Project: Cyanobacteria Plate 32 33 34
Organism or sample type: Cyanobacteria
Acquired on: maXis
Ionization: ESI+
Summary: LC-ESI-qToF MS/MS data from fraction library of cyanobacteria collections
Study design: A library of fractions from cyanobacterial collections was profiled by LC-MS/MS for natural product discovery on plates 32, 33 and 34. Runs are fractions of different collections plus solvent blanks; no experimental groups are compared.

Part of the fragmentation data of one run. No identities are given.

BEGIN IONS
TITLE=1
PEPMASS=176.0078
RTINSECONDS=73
146.0067 999
116.0053 840
107.0002 264
125.0106 237
117.0038 152
101.0030 150
126.0109 102
138.0011 101
147.0042 92
137.0024 79
107.9938 74
118.0014 71
97.9946 69
108.9959 67
99.9902 65
158.0975 55
END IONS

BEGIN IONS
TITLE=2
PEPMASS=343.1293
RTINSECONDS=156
343.1295 999
214.0686 69
341.1571 50
239.1491 39
END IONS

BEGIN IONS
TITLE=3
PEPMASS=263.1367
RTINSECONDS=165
185.1152 999
182.0490 138
186.1187 131
105.0696 89
218.1194 80
182.1058 67
121.0640 64
261.1609 49
165.0275 46
235.0655 40
152.0558 39
150.0929 37
247.1136 35
186.9853 34
223.1049 33
248.0914 33
149.0868 33
217.0512 33
END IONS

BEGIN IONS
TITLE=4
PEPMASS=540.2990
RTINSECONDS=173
376.2303 999
540.2983 752
394.2373 276
377.2329 210
358.2165 142
97.0102 114
344.2040 68
107.0862 62
378.2314 58
140.0559 54
538.2775 52
105.0694 49
437.2264 49
522.2891 43
257.1269 42
169.0993 40
141.0366 38
395.2435 38
END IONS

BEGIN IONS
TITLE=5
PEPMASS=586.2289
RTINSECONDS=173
360.2353 999
586.2296 319
361.2378 184
328.2104 94
282.0981 84
362.2398 65
584.3128 56
257.1277 56
329.2114 55
105.0707 46
481.2614 44
131.0854 43
181.0921 43
145.0997 41
93.0715 41
260.1452 40
232.1140 38
524.2277 35
END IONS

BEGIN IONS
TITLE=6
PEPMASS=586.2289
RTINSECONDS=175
360.2351 999
586.2292 451
361.2384 178
328.2072 125
140.0505 86
181.0907 65
386.1401 61
257.1292 54
145.1015 46
282.0962 40
129.0675 38
166.0682 38
362.2316 37
524.2281 35
105.0710 33
131.0864 33
216.1008 32
584.3029 31
END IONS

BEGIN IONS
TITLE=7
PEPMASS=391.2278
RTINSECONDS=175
376.2306 999
391.2286 447
358.2197 249
105.0687 66
389.2472 52
140.0564 52
128.0617 48
129.0685 46
97.0100 44
377.2331 43
344.2035 42
145.1003 40
389.1952 39
147.0782 38
139.0592 33
107.0728 32
166.0698 32
152.0508 32
END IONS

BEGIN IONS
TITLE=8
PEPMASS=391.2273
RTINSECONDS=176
376.2308 999
391.2308 430
358.2204 242
105.0705 121
389.2553 91
152.0544 89
140.0529 78
389.1952 75
360.1999 68
344.2036 61
97.0118 58
263.1515 54
285.1246 52
121.0666 46
163.1080 46
107.0480 44
163.0716 43
173.0803 43
END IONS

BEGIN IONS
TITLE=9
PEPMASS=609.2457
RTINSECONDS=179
360.2343 999
519.2462 432
547.2459 415
134.0949 350
609.2474 342
361.2358 300
180.0833 223
140.0536 183
520.2601 167
328.2094 157
404.2137 145
105.0701 142
418.1883 125
248.1272 124
595.3065 120
130.0667 119
273.1535 118
131.0868 112
END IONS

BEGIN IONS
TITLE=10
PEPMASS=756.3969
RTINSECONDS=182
756.3979 999
526.2620 252
456.2228 104
527.2661 92
279.1577 88
545.2565 82
337.2502 73
413.1913 66
596.3403 64
149.1048 60
232.1684 60
231.1069 59
488.3012 58
692.3946 58
754.2363 57
522.2724 57
216.1089 56
392.1878 56
END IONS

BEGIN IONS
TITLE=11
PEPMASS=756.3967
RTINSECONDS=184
756.3961 999
526.2632 200
456.2198 140
413.1797 104
546.2703 83
242.1170 80
134.0977 75
421.2482 74
163.1107 72
752.2890 72
371.1813 71
297.1203 68
692.3975 68
754.2578 66
388.2156 62
387.1898 61
514.2546 61
300.1334 60
END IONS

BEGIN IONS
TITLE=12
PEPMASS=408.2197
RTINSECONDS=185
406.2095 999
390.2438 985
390.2145 912
105.0695 834
155.0697 715
392.2303 709
376.2333 654
166.0663 579
305.1354 466
171.0623 463
224.1124 408
245.1387 400
286.1332 391
147.1145 388
358.2224 377
374.2280 371
109.0650 368
216.0896 350
END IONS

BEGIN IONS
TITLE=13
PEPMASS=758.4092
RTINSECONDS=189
758.4078 999
134.0962 106
728.3694 89
397.1849 73
142.0762 68
437.2460 67
413.1870 66
756.4006 65
223.1413 64
313.1097 64
199.1420 61
352.2130 59
724.3525 58
371.1808 55
456.2067 54
341.0770 52
373.1140 50
161.0947 48
END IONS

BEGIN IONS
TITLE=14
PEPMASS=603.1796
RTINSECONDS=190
603.1794 999
515.1237 180
486.1588 97
504.1343 89
501.1135 77
516.1346 77
502.1131 66
601.3004 66
105.0710 63
500.1384 60
531.1555 54
389.1823 53
600.2907 51
505.1337 43
583.2242 41
487.1667 40
299.1319 40
530.1480 40
END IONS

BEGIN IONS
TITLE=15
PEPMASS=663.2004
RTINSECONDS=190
663.2008 999
661.3041 665
597.3062 466
517.1423 222
645.2476 129
598.3083 122
518.1468 120
645.1950 97
570.2877 87
311.1110 87
524.2790 76
541.2787 76
590.1711 76
604.1701 74
653.4921 71
579.2970 68
367.1265 67
473.1504 67
END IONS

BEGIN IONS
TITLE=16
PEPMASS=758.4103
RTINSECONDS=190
758.4085 999
756.3956 104
546.2651 99
755.3862 90
134.0974 78
678.1890 73
377.1950 64
229.0986 63
390.1947 59
200.0717 58
273.1283 58
370.1691 58
257.1263 55
389.1945 55
594.2164 54
203.1542 53
729.3574 53
530.2999 52
END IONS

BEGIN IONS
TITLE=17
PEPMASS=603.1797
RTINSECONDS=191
603.1795 999
515.1255 184
504.1336 132
501.1106 114
486.1612 80
530.1465 52
529.1385 46
487.1660 42
500.1385 38
516.1304 37
105.0695 33
502.1152 32
585.2695 27
517.1321 26
505.1332 24
601.2921 24
203.1527 23
588.1479 22
END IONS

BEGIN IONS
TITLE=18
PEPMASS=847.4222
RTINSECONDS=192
134.0970 999
847.4229 880
500.2403 559
226.0898 505
353.1699 302
176.1079 294
501.2399 267
149.1302 246
627.3340 240
293.1496 201
472.2501 168
603.1743 150
275.1803 144
339.1555 138
480.2754 106
246.1609 104
213.0520 100
151.0736 94
END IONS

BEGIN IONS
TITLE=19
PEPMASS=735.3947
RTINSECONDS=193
134.0950 999
388.2102 569
735.3889 428
370.2005 260
732.2861 222
389.2116 218
209.1165 214
354.2055 201
528.3061 195
157.0942 179
286.1416 165
135.0797 159
733.3851 154
326.2188 143
312.1909 141
719.4020 135
526.2900 135
374.1962 133
END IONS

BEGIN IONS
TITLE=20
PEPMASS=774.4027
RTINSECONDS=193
774.4020 999
672.3350 788
673.3367 247
756.3948 150
327.1653 79
547.2708 76
517.2429 73
772.3901 73
674.3486 60
389.2111 59
193.0996 54
280.1262 54
157.0972 52
299.1349 52
229.0901 52
355.1687 48
413.1779 48
757.3851 47
END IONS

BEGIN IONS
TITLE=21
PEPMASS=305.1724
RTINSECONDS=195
305.1723 999
105.0676 121
151.0746 110
258.1358 94
147.1159 92
263.1592 87
187.1072 85
106.0648 84
289.1909 76
247.1230 66
286.1849 65
257.1256 57
247.0930 56
226.1404 51
END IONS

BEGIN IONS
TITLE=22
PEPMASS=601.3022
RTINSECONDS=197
601.3016 999
599.2866 429
541.2787 98
526.2578 66
455.2465 58
497.2518 51
515.1276 51
528.2697 50
542.2831 45
486.1610 43
513.2481 35
527.2603 34
540.2750 32
504.1384 31
501.1153 29
483.2339 26
456.2479 23
498.2575 23
END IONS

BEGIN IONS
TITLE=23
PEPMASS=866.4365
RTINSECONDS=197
190.1229 999
866.4343 564
240.1059 432
353.1695 281
191.1261 182
627.3350 170
275.1735 154
241.1084 145
500.2381 104
134.0972 96
120.0798 92
847.4189 87
656.3293 85
293.1496 83
142.0903 82
192.1331 81
848.4191 81
354.1714 70
END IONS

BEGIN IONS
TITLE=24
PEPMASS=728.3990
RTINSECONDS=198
728.3996 999
603.1735 141
150.0932 77
105.0723 77
646.2526 67
149.1311 66
225.1624 66
149.0940 66
599.3405 66
623.3411 66
125.0613 58
649.3174 56
134.1006 55
422.2546 50
726.3887 49
476.2755 44
346.2061 42
229.1429 39
END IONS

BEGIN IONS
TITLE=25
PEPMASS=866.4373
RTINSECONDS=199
190.1230 999
240.1051 779
866.4303 618
353.1699 372
191.1293 204
627.3376 168
275.1750 128
170.0919 123
134.0961 119
224.0809 97
500.2389 95
599.3452 91
478.1714 90
603.1773 87
241.1105 82
172.1141 81
183.0969 79
192.0995 79
END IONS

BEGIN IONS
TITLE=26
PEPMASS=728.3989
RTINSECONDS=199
728.3978 999
373.1802 140
708.2460 102
246.1208 98
134.0931 94
726.3677 94
169.1674 91
176.1094 90
383.1709 87
203.0380 84
374.2078 82
711.2396 82
603.1736 75
209.1286 74
372.6920 73
421.2437 70
359.2472 68
448.2000 61
END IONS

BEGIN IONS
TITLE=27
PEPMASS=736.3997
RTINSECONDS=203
134.0954 999
370.2031 649
209.1180 478
388.2136 453
732.4196 401
526.2874 331
142.0861 289
354.2076 250
389.2151 244
736.3987 205
360.2471 200
371.2052 194
733.4297 187
326.2148 184
374.2307 184
527.2999 175
719.4015 163
348.1911 162
END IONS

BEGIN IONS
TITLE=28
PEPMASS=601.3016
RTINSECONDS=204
601.3007 999
599.2847 697
528.2755 82
501.1107 76
504.1288 73
541.2835 73
526.2572 72
513.2517 66
527.2643 65
539.2602 61
598.2908 61
483.2383 60
495.2431 58
486.1570 55
509.2507 46
529.2763 45
269.1239 44
455.2468 44
END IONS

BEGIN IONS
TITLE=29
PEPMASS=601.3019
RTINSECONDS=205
601.3014 999
599.2838 567
469.2231 129
526.2544 110
513.2447 102
515.1227 94
483.2348 84
541.2849 80
495.2514 76
529.2634 69
505.1346 66
139.0784 65
510.2707 61
582.2812 58
599.4011 57
539.2668 55
105.0713 54
396.1950 53
END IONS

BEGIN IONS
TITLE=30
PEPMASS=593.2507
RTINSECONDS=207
360.2357 999
593.2505 258
361.2378 205
591.2827 105
362.2351 88
549.2565 85
591.2057 61
203.1554 59
328.2106 59
105.0683 58
260.1448 51
550.2650 46
247.1440 41
146.0993 39
309.1997 39
387.1815 39
167.0694 39
181.0909 38
END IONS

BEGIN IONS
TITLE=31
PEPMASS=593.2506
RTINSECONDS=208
360.2350 999
361.2390 278
593.2546 262
328.2103 121
260.1426 88
140.0516 80
362.2386 76
105.0674 73
549.2614 58
276.1753 58
171.1130 53
166.0658 51
591.3288 47
309.2010 44
181.0909 44
373.6853 44
121.1025 43
163.1155 40
END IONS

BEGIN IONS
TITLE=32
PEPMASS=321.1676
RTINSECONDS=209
321.1678 999
319.2076 210
162.9791 77
301.2115 67
117.0716 59
121.0687 56
207.0961 56
240.9856 51
245.0881 49
192.1043 49
263.1219 49
END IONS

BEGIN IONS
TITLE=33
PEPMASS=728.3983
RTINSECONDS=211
728.3979 999
360.2501 87
648.2744 67
359.2458 66
423.2597 62
725.2512 62
334.2371 60
373.1852 57
336.1931 54
407.2320 52
493.2872 52
725.4120 48
467.2348 47
316.1674 47
397.1805 47
299.1375 46
364.1852 44
726.3973 43
END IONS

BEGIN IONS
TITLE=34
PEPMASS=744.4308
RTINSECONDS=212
744.4302 999
397.1774 84
316.1643 56
134.0966 44
359.2391 39
741.4174 33
358.2392 32
387.2620 31
200.0681 30
360.2459 28
348.1959 25
380.2181 25
742.4234 24
345.1586 24
172.1197 24
742.2478 24
387.1999 23
423.2468 23
END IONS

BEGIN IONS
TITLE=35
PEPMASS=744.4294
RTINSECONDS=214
744.4286 999
316.1633 47
134.0941 45
397.1849 43
740.3988 42
742.4000 42
741.3918 39
348.1889 36
380.2189 35
360.2447 35
331.1828 32
413.1807 32
554.3126 31
135.0989 27
358.2336 24
334.2317 24
437.2035 24
614.2920 23
END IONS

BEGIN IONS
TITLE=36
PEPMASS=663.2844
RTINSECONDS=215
663.2838 999
541.2786 74
569.2740 63
570.2807 32
542.2827 31
590.2511 17
517.2282 17
583.2901 16
584.2913 16
497.2553 15
589.2454 12
543.2844 12
467.2450 12
334.2324 11
468.2485 10
575.2346 10
540.2735 10
591.2567 9
END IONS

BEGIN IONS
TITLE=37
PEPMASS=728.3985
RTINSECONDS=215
728.3987 999
134.0965 173
360.2537 111
516.3436 89
383.1685 79
316.1608 76
708.4290 55
397.1792 50
317.1728 50
366.2079 49
726.3929 46
367.2083 45
407.2292 44
409.2433 43
691.4147 40
195.0895 38
368.2051 37
707.4340 36
END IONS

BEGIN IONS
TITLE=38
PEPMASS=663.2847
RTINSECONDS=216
663.2844 999
541.2801 86
569.2755 70
542.2834 46
570.2786 28
590.2543 26
583.2891 19
468.2489 16
395.2245 14
584.2965 13
467.2395 13
517.2239 13
567.2959 13
540.2720 12
566.2911 11
543.2875 10
575.2271 9
576.2448 9
END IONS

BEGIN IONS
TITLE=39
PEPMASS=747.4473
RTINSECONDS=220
747.4465 999
743.4164 964
744.4184 612
745.4268 250
316.1634 113
387.1994 111
398.1844 67
354.2405 67
382.2297 60
397.1807 54
381.7155 42
388.1950 39
387.6783 37
389.2006 36
425.2776 36
388.6821 32
231.1065 31
235.1279 31
END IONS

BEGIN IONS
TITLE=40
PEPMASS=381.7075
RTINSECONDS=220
379.6927 999
380.1922 541
381.7058 357
121.0642 188
372.7006 93
118.0636 81
379.2324 80
331.1185 78
217.1124 76
373.2090 74
250.0759 71
282.1413 66
298.1319 61
325.1337 56
122.0658 52
END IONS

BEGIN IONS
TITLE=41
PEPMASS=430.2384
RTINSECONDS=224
430.2384 999
366.2404 183
367.2435 105
174.0905 87
135.0652 62
336.2324 57
167.0522 48
207.0839 44
164.1047 43
121.0621 40
322.2103 35
268.1690 35
187.0928 28
352.2269 26
398.2092 23
END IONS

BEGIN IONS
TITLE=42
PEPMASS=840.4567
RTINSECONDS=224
430.2385 999
840.4534 786
162.1270 664
180.1374 508
137.0957 249
366.2396 238
431.2422 218
367.2426 199
163.1119 193
359.1619 134
145.1028 121
120.0789 102
134.0953 94
432.2406 91
164.1147 89
387.1631 81
118.0837 79
353.1733 73
END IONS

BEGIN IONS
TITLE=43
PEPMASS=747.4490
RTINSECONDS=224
743.4175 999
744.4218 595
747.4477 464
745.4221 256
398.1899 102
316.1643 96
387.6786 89
387.1965 56
388.2036 52
356.2202 50
170.0804 47
421.2440 45
348.1870 43
397.1838 41
149.1313 38
742.4095 36
317.1613 36
422.2535 36
END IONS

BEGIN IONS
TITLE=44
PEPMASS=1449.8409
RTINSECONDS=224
730.4144 999
742.4125 829
731.4186 454
743.4188 391
356.2202 227
703.4059 212
512.3127 210
708.4358 188
358.2372 181
691.4014 133
360.2512 122
516.3396 122
704.4075 120
744.4215 108
500.3085 82
513.3138 73
707.4368 66
732.4170 62
END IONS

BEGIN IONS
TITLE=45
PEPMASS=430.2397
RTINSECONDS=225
430.2394 999
366.2406 152
367.2413 46
174.0916 43
336.2321 41
187.0968 37
254.1569 32
428.2498 30
388.6775 30
427.3564 29
428.3375 28
355.1899 28
133.0669 27
352.2181 26
343.7513 25
167.0585 22
150.1023 20
390.2006 20
END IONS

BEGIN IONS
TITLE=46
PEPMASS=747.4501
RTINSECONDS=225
743.4194 999
744.4205 711
747.4482 512
745.4214 183
121.0639 92
351.2074 72
387.2010 69
134.0978 67
382.2344 65
398.1845 64
397.1860 62
422.2494 47
744.5272 43
140.0685 42
387.6808 42
399.1935 41
160.0733 36
360.2443 35
END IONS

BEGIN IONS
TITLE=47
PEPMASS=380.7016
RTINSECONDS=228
380.7014 999
121.0641 204
134.0981 173
373.7056 76
374.7095 50
284.1519 47
164.1060 47
266.1429 37
370.2058 37
216.1120 32
160.0745 30
140.0683 27
END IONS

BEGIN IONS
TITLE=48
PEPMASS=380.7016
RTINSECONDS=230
380.7006 999
373.7048 149
121.0666 119
134.0982 100
140.0705 93
302.1611 71
374.2018 50
360.7096 46
115.0559 45
216.0871 45
END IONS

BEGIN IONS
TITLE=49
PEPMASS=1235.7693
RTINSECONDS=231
514.3278 999
358.2394 398
515.3305 366
359.2407 136
429.2754 135
516.3348 96
330.2426 69
430.2773 69
134.0957 42
331.2442 29
151.1470 25
360.2379 25
513.3125 23
511.2964 21
431.2797 19
512.3064 17
707.4338 16
END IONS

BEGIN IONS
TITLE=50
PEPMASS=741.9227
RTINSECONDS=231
358.2391 999
380.7017 599
514.3284 525
705.4219 391
359.2411 286
381.2046 281
706.4244 259
515.3309 255
134.0964 180
429.2743 173
330.2439 129
381.7033 83
741.9271 81
707.4261 78
430.2792 75
294.1829 67
380.2197 63
209.1288 52
END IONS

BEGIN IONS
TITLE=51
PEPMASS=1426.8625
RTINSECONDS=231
358.2381 999
705.4229 769
706.4237 337
514.3286 254
359.2427 201
515.3325 101
429.2729 89
707.4260 88
708.4291 69
691.4076 62
500.3136 59
134.0967 59
360.2436 43
344.2238 30
330.2423 28
709.4319 27
331.2468 25
430.2796 25
END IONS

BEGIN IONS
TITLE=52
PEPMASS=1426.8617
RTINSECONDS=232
705.4223 999
358.2390 959
706.4275 620
514.3278 519
359.2413 330
707.4293 152
500.3155 121
708.4357 107
691.4053 93
134.0973 80
515.3328 74
330.2436 66
692.4005 59
246.1121 46
360.2434 36
703.2734 34
722.4546 34
429.2748 32
END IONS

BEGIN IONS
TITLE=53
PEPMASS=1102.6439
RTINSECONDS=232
741.4230 999
380.7008 879
741.9247 729
742.4282 510
381.2045 408
742.9301 182
381.7070 126
743.4182 81
514.3334 78
379.7046 63
380.8012 59
740.4171 56
382.7038 51
744.4133 50
743.9092 46
359.2402 45
746.3884 44
744.9451 40
END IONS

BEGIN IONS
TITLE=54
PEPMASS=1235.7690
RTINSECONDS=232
514.3283 999
358.2380 511
515.3325 391
429.2732 214
359.2407 93
330.2407 83
430.2772 74
516.3355 50
140.0705 39
134.0967 33
331.2451 33
705.4242 28
510.3161 28
744.4203 28
END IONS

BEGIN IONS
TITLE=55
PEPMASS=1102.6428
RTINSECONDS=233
741.4211 999
380.7014 934
741.9208 905
742.4238 606
381.2025 333
742.9249 264
380.7545 112
743.4183 112
379.6945 86
381.7087 70
382.7022 62
743.9146 61
740.4155 56
358.2375 48
742.7587 46
744.4200 44
746.4116 39
367.2384 36
END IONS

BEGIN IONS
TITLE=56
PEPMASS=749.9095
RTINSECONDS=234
746.4349 999
747.4359 317
745.4341 246
388.6873 193
358.2361 75
389.1876 75
749.9140 54
389.6867 48
134.0956 42
121.0637 34
380.2227 34
705.4218 31
514.3240 30
388.1881 29
282.1195 22
390.1838 19
628.3297 18
95.0870 16
END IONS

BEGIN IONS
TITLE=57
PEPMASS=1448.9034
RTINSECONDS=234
514.3300 999
358.2401 753
705.4246 737
706.4272 624
515.3317 584
359.2421 442
722.4489 181
707.4283 175
723.4529 142
294.1811 138
516.3345 104
429.2750 81
360.2444 65
295.1851 35
330.2433 35
134.0964 34
708.4307 33
724.4532 31
END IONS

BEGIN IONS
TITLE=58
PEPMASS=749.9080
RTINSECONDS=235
746.4354 999
747.4370 387
745.4314 172
388.6877 143
389.1884 142
358.2353 64
134.0967 53
389.6921 52
746.5445 34
388.1881 34
330.2452 31
359.2410 29
746.2985 23
749.9116 23
424.2697 22
429.2749 20
514.3210 18
627.3474 18
END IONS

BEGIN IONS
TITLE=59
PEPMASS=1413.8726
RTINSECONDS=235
358.2361 999
514.3259 728
705.4222 399
515.3286 306
706.4222 303
359.2404 295
675.4125 248
676.4089 151
516.3327 100
722.4429 84
429.2748 83
264.1670 76
294.1800 74
692.4333 73
496.3023 69
677.4087 69
707.4321 66
330.2397 64
END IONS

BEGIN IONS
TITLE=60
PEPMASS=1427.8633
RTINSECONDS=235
705.4202 999
358.2376 866
514.3273 373
706.4222 312
359.2426 130
515.3288 110
707.4213 93
691.4002 73
701.2321 65
429.2726 61
708.4333 61
134.0934 59
703.2335 56
500.3064 54
704.2715 53
709.4253 52
702.2396 40
676.4109 35
END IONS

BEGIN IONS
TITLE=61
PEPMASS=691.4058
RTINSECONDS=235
358.2379 999
134.0959 891
514.3259 786
675.4083 395
151.1463 273
359.2422 267
264.1704 169
496.3105 146
330.2434 142
515.3312 139
676.4133 109
215.1626 106
360.2347 104
331.2518 101
135.0982 100
179.1148 100
340.2249 95
341.2335 84
END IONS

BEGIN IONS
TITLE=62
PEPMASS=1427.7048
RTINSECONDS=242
705.2587 999
706.2624 477
358.2362 272
705.4214 200
707.2608 150
706.4235 107
514.3257 88
359.2400 67
708.2664 48
701.2195 46
707.4213 46
744.4233 42
515.3369 29
722.4424 24
709.2604 21
512.3066 20
745.4136 19
END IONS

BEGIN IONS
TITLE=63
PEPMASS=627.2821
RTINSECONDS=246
627.2805 999
567.2581 236
380.6998 100
568.2636 87
507.2400 64
436.2390 44
203.1555 36
495.2329 36
447.2129 34
569.2758 34
494.2329 33
424.2144 31
613.2281 31
549.2532 30
187.1216 26
END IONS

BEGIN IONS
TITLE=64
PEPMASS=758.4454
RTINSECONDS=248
758.4469 999
547.2787 50
134.0949 49
437.2747 49
756.4249 42
352.2217 41
466.2679 40
389.1959 36
380.2165 36
412.2129 29
514.2323 29
END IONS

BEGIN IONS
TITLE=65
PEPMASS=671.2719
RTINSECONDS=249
671.2736 999
553.2441 593
525.2509 380
584.2642 243
597.2354 156
526.2530 153
554.2471 139
585.2646 119
134.0967 83
535.2356 77
555.2499 69
551.2314 69
611.2455 64
539.2661 62
524.2413 51
583.2611 51
586.2706 51
598.2424 48
END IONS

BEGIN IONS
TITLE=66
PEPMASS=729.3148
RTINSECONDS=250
729.3151 999
649.3198 355
531.2809 305
347.1567 255
289.1206 184
607.2781 167
361.1367 140
564.2668 138
266.0971 134
510.2160 105
221.0977 104
565.2623 102
253.0925 89
608.2877 89
459.2412 87
364.1626 85
349.1717 85
403.1782 84
END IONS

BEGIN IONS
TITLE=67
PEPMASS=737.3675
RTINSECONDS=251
358.2378 999
134.0963 781
151.1471 466
514.3315 386
528.3380 312
359.2435 280
330.2397 266
705.4224 206
229.0996 198
135.1001 169
429.2802 161
294.1797 146
737.3664 146
390.1826 141
719.4274 140
169.1565 139
529.3459 108
209.1268 107
END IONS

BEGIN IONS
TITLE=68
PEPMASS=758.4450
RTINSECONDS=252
758.4449 999
756.4252 336
756.3643 109
756.3303 96
548.2747 82
316.1755 77
413.1120 76
390.1809 74
111.0826 69
550.3252 61
199.1511 57
381.2227 57
134.0952 52
END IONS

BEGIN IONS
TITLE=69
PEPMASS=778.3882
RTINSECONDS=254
778.3887 999
776.3676 183
353.1634 74
414.1758 72
352.1921 71
416.2761 71
581.2352 64
284.1515 58
740.3773 53
397.1861 52
481.2865 51
313.1758 48
457.2154 48
END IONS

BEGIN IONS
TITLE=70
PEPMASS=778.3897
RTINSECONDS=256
778.3903 999
776.3730 165
134.0946 95
316.1614 63
189.0837 47
205.0820 47
414.1812 43
187.1064 43
391.1987 41
550.2825 41
548.2861 39
627.3303 39
775.3597 35
415.2041 35
284.1445 32
394.1946 32
358.2340 32
452.2823 31
END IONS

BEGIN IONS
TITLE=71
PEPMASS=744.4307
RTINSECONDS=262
744.4289 999
134.0960 131
742.4124 91
380.2205 79
423.2645 65
246.1082 62
163.0699 54
394.1971 49
392.1970 47
398.1892 44
358.2376 40
469.2664 39
381.2120 37
515.3438 35
587.0394 34
398.2279 31
470.2781 31
END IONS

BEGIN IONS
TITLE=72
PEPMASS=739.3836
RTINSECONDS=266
134.0969 999
392.1985 570
739.3813 270
135.0995 151
246.1137 135
358.2382 130
394.1953 120
393.2025 101
185.1083 100
548.2888 100
364.2049 88
366.2006 56
549.2873 52
187.1079 48
465.2413 48
395.1920 47
707.4315 46
737.4789 41
END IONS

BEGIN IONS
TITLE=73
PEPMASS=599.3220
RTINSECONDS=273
599.3206 999
567.2624 136
568.2571 83
451.2345 81
541.2736 81
494.2207 78
597.2634 77
395.2185 76
493.2607 72
526.3020 72
497.2604 71
542.2839 66
223.1350 65
508.2765 65
481.2287 55
END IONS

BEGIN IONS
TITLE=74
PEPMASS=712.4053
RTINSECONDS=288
712.4062 999
316.1630 105
373.1842 88
429.2139 78
362.2051 69
374.1884 58
384.1691 53
134.0941 51
383.1728 49
END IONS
